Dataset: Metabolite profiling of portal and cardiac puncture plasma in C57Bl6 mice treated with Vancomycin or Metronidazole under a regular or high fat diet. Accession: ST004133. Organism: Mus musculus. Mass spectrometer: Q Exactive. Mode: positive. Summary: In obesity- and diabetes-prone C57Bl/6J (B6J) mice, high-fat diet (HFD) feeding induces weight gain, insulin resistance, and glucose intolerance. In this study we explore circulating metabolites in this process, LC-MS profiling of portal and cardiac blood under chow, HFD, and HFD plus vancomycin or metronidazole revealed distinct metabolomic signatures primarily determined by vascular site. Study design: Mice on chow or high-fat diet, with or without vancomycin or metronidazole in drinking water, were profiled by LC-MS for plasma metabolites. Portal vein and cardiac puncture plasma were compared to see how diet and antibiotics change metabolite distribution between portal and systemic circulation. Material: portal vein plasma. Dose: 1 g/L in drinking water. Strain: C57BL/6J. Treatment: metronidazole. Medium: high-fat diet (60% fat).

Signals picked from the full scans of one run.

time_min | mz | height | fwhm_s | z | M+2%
8.20 | 193.057 | 1.9e5 | 3 | - | -
8.20 | 248.168 | 1.8e5 | 6 | - | -
8.21 | 149.082 | 2.0e5 | 3 | - | -
8.21 | 489.167 | 3.1e5 | 4 | - | -
8.21 | 153.034 | 2.5e5 | 4 | - | -
8.22 | 527.139 | 4.1e5 | 4 | - | -
8.22 | 510.146 | 2.0e5 | 3 | - | -
8.22 | 333.120 | 1.8e5 | 4 | - | -
8.22 | 241.078 | 1.7e5 | 3 | - | -
8.22 | 132.101 | 7.1e5 | 17 | - | -
8.22 | 526.120 | 3.4e5 | 5 | - | -
8.23 | 203.138 | 6.9e5 | 3 | - | -
8.23 | 359.088 | 6.7e5 | 5 | - | -
8.23 | 231.132 | 4.4e5 | 3 | - | -
8.23 | 269.693 | 2.5e5 | 2 | - | -
8.23 | 191.039 | 2.9e6 | 6 | - | -
8.23 | 157.096 | 2.6e5 | 3 | - | -
8.23 | 114.066 | 2.0e5 | 8 | - | -
8.24 | 81.017 | 3.4e5 | 42 | - | -
8.24 | 240.100 | 3.9e5 | 4 | - | -
8.24 | 328.083 | 2.5e5 | 2 | - | -
8.25 | 160.034 | 2.7e6 | 2 | 1 | -
8.25 | 137.070 | 2.5e6 | 1 | - | -
8.25 | 176.007 | 3.6e5 | 3 | - | -
8.25 | 534.313 | 2.0e5 | 4 | 1 | -
8.25 | 297.077 | 2.0e5 | 2 | - | -
8.25 | 518.816 | 4.4e5 | 8 | - | -
8.26 | 360.135 | 3.6e5 | 3 | - | -
8.26 | 512.332 | 2.4e5 | 3 | - | -
8.26 | 100.111 | 2.2e5 | 4 | - | -
8.26 | 154.025 | 4.3e5 | 2 | - | -
8.27 | 217.128 | 4.7e5 | 3 | - | -
8.27 | 276.178 | 2.2e5 | 3 | - | -
8.28 | 102.127 | 2.9e6 | 3 | - | -
8.28 | 413.320 | 3.1e5 | 4 | 1 | -
8.28 | 207.164 | 2.5e5 | 3 | 2 | -
8.28 | 146.979 | 1.9e5 | 5 | - | -
8.28 | 220.018 | 4.6e5 | 4 | 1 | 38
8.31 | 243.182 | 1.1e6 | 4 | - | -
8.31 | 90.976 | 2.3e5 | 5 | - | -
8.32 | 245.179 | 3.4e5 | 4 | - | -
8.32 | 100.075 | 2.5e5 | 35 | - | -
8.33 | 207.205 | 9.0e5 | 2 | 1 | -
8.34 | 105.103 | 1.8e6 | 4 | 1 | -
8.35 | 199.156 | 3.4e5 | 4 | 2 | -
8.35 | 366.117 | 4.2e5 | 4 | - | -
8.36 | 148.113 | 1.8e5 | 3 | - | -
8.36 | 365.114 | 2.2e6 | 4 | - | -
8.37 | 143.153 | 5.3e5 | 99 | - | -
8.38 | 540.327 | 1.2e6 | 6 | 2 | -
8.38 | 173.077 | 2.1e5 | 5 | - | -
8.39 | 357.294 | 1.5e6 | 3 | 1 | -
8.39 | 385.289 | 1.2e6 | 4 | 1 | -
8.39 | 179.151 | 3.0e5 | 3 | 2 | -
8.40 | 141.958 | 2.0e5 | 5 | - | -
8.40 | 276.142 | 3.6e5 | 4 | 1 | -
8.40 | 175.107 | 2.1e5 | 5 | - | -
8.41 | 376.715 | 1.8e5 | 4 | - | -
8.41 | 133.073 | 2.2e6 | 1 | - | -
8.42 | 141.982 | 2.7e5 | 12 | - | -
8.43 | 143.958 | 6.8e5 | 12 | - | -
8.43 | 750.417 | 3.3e5 | 4 | 1 | -
8.43 | 496.336 | 2.4e5 | 11 | 1 | -
8.43 | 548.266 | 2.1e5 | 4 | - | -
8.43 | 563.342 | 1.7e5 | 3 | - | -
8.43 | 375.713 | 2.0e6 | 4 | 2 | -
8.43 | 163.122 | 4.9e5 | 4 | - | -
8.43 | 235.996 | 1.9e5 | 2 | - | -
8.43 | 184.070 | 1.8e5 | 3 | - | -
8.44 | 525.282 | 3.5e5 | 4 | - | -
8.44 | 172.030 | 3.0e5 | 8 | - | -
8.44 | 142.990 | 2.8e5 | 10 | - | -
8.44 | 152.021 | 2.8e5 | 7 | - | -
8.44 | 90.054 | 2.4e6 | 2 | - | -
8.44 | 547.264 | 1.0e6 | 4 | - | -
8.44 | 678.330 | 7.5e5 | 4 | 1 | -
8.44 | 114.066 | 6.9e5 | 6 | - | -
8.44 | 176.040 | 5.7e5 | 4 | - | -
8.44 | 264.141 | 4.1e5 | 3 | - | -
8.44 | 307.108 | 3.8e5 | 4 | - | -
8.44 | 432.168 | 2.5e5 | 4 | - | -
8.45 | 438.176 | 3.1e5 | 4 | - | -
8.45 | 301.100 | 2.5e5 | 4 | - | -
8.45 | 118.064 | 2.3e5 | 45 | - | -
8.45 | 275.026 | 2.3e5 | 3 | - | -
8.45 | 132.531 | 2.0e5 | 2 | - | -
8.45 | 205.081 | 3.7e5 | 4 | - | -
8.46 | 90.054 | 2.5e6 | 1 | - | -
8.46 | 140.995 | 7.0e5 | 14 | - | -
8.46 | 234.000 | 3.9e5 | 4 | - | -
8.46 | 188.977 | 2.3e5 | 14 | - | -
8.46 | 102.127 | 2.9e6 | 3 | 1 | -
8.46 | 145.954 | 4.3e5 | 11 | - | -
8.46 | 155.055 | 2.4e5 | 5 | - | -
8.46 | 112.017 | 2.0e5 | 1 | - | -
8.46 | 171.035 | 1.8e5 | 8 | - | -
8.46 | 334.183 | 1.7e5 | 2 | - | -
8.47 | 111.020 | 2.9e5 | 11 | - | -
8.47 | 333.758 | 1.8e5 | 3 | - | -
8.47 | 161.969 | 2.9e5 | 13 | - | -
8.47 | 163.964 | 1.9e5 | 8 | - | -
8.48 | 139.987 | 6.3e5 | 12 | - | -
8.49 | 102.127 | 2.9e6 | 2 | - | -
8.49 | 226.011 | 6.6e5 | 13 | 1 | -
8.49 | 173.200 | 3.6e5 | 102 | - | -
8.49 | 190.118 | 2.9e5 | 4 | - | -
8.50 | 257.201 | 1.5e6 | 4 | 2 | -
8.50 | 189.122 | 9.1e5 | 4 | 1 | -
8.50 | 583.400 | 3.3e5 | 3 | 1 | -
8.50 | 131.533 | 2.9e5 | 7 | - | -
8.50 | 113.070 | 2.7e5 | 4 | - | -
8.51 | 329.152 | 4.0e5 | 2 | 1 | -
8.51 | 403.300 | 2.0e5 | 5 | 1 | -
8.51 | 428.331 | 3.2e5 | 3 | 1 | -
8.52 | 562.339 | 1.5e6 | 8 | 2 | -
8.52 | 214.058 | 9.1e5 | 2 | 1 | 8
8.52 | 177.099 | 2.4e5 | 4 | - | -
8.52 | 292.203 | 1.5e6 | 4 | 2 | -
8.52 | 326.750 | 2.0e5 | 4 | 2 | -
8.53 | 220.065 | 3.3e5 | 4 | - | -
8.53 | 301.209 | 2.7e5 | 5 | 1 | -
8.53 | 228.006 | 2.5e5 | 12 | - | -
8.54 | 146.080 | 5.5e5 | 4 | 1 | -
8.54 | 245.074 | 3.0e5 | 31 | 1 | -
8.55 | 387.305 | 4.7e5 | 3 | 1 | -
8.55 | 175.107 | 3.6e5 | 4 | - | -
8.57 | 102.127 | 2.9e6 | 12 | - | -
8.58 | 123.080 | 2.5e5 | 27 | - | -
8.59 | 343.085 | 1.5e6 | 4 | 1 | 10
8.59 | 327.111 | 1.3e6 | 4 | 1 | 5
8.59 | 154.066 | 4.5e5 | 4 | 2 | -
8.59 | 288.103 | 4.4e5 | 4 | 1 | 5
8.59 | 144.555 | 2.6e5 | 4 | - | -
8.59 | 194.095 | 2.5e5 | 4 | - | -
8.59 | 609.251 | 2.2e5 | 4 | 1 | -
8.59 | 174.580 | 1.8e5 | 4 | 2 | -
8.59 | 540.327 | 2.5e5 | 8 | 1 | -
8.59 | 181.987 | 2.0e5 | 16 | - | -
8.60 | 272.206 | 2.2e5 | 5 | 1 | -
8.60 | 173.091 | 1.9e5 | 4 | 1 | -
8.61 | 198.086 | 3.3e5 | 3 | - | -
8.61 | 90.054 | 4.0e5 | 28 | - | -
8.62 | 104.070 | 7.7e5 | 1 | - | -
8.63 | 216.062 | 1.7e6 | 4 | 1 | 1
8.63 | 221.168 | 1.3e6 | 4 | 2 | -
8.63 | 255.089 | 2.9e5 | 4 | - | -
8.63 | 238.043 | 2.1e5 | 4 | 1 | -
8.63 | 355.009 | 2.3e5 | 5 | - | -
8.63 | 277.071 | 2.2e5 | 3 | 1 | -
8.63 | 262.127 | 1.9e5 | 4 | 1 | -
8.64 | 104.070 | 3.0e6 | 1 | - | -
8.65 | 584.854 | 8.2e5 | 9 | 2 | -
8.65 | 293.211 | 2.4e5 | 3 | 2 | -
8.65 | 245.159 | 2.7e5 | 4 | 1 | -
8.66 | 505.358 | 1.8e5 | 5 | 1 | -
8.67 | 256.211 | 1.6e6 | 3 | 1 | -
8.67 | 584.352 | 1.4e6 | 9 | - | -
8.67 | 284.206 | 8.0e5 | 5 | 2 | -
8.67 | 253.182 | 5.6e5 | 5 | 2 | -
8.67 | 261.142 | 3.1e5 | 3 | - | -
8.68 | 110.008 | 1.2e6 | 1 | 1 | -
8.69 | 104.106 | 1.1e6 | 6 | - | -
8.69 | 205.119 | 3.7e5 | 1 | - | -
8.69 | 144.981 | 4.4e5 | 36 | - | -
8.69 | 196.153 | 2.3e5 | 25 | - | -
8.70 | 276.117 | 1.0e6 | 5 | 1 | -
8.70 | 192.061 | 7.8e5 | 9 | 1 | 17
8.70 | 146.979 | 2.9e5 | 26 | - | -
8.70 | 240.179 | 2.5e5 | 64 | - | -
8.70 | 132.101 | 3.4e5 | 15 | - | -
8.71 | 130.016 | 2.8e5 | 7 | - | -
8.71 | 146.029 | 1.8e5 | 8 | - | -
8.72 | 85.028 | 6.2e5 | 2 | - | -
8.72 | 110.008 | 1.7e6 | 3 | - | -
8.72 | 152.035 | 1.6e6 | 8 | - | -
8.72 | 169.045 | 1.1e6 | 8 | - | -
8.72 | 205.120 | 1.0e6 | 4 | - | -
8.72 | 94.045 | 6.2e5 | 4 | - | -
8.72 | 226.103 | 6.1e5 | 4 | - | -
8.72 | 139.122 | 4.4e5 | 84 | - | -
8.72 | 112.006 | 3.1e5 | 6 | - | -
8.72 | 265.014 | 2.3e5 | 5 | - | -
8.72 | 128.018 | 1.8e6 | 7 | 1 | -
8.72 | 111.009 | 2.8e5 | 6 | - | -
8.72 | 171.043 | 2.1e5 | 3 | - | -
8.72 | 82.537 | 1.8e5 | 3 | - | -
8.73 | 145.049 | 4.7e5 | 4 | - | -
8.73 | 354.009 | 1.9e5 | 2 | - | -
8.73 | 407.235 | 2.4e5 | 3 | - | -
8.74 | 85.027 | 5.1e5 | 2 | - | -
8.74 | 562.339 | 4.9e5 | 8 | 2 | -
8.74 | 132.101 | 3.7e5 | 62 | - | -
8.74 | 114.558 | 2.2e5 | 1 | - | -
8.75 | 110.008 | 1.6e6 | 3 | - | -
8.75 | 195.122 | 7.2e5 | 459 | - | -
8.75 | 129.065 | 5.8e5 | 4 | - | -
8.75 | 330.146 | 3.8e5 | 3 | 1 | -
8.75 | 204.134 | 1.3e6 | 4 | - | -
8.77 | 248.147 | 1.2e6 | 4 | 1 | -
8.77 | 272.206 | 5.2e5 | 4 | 1 | -
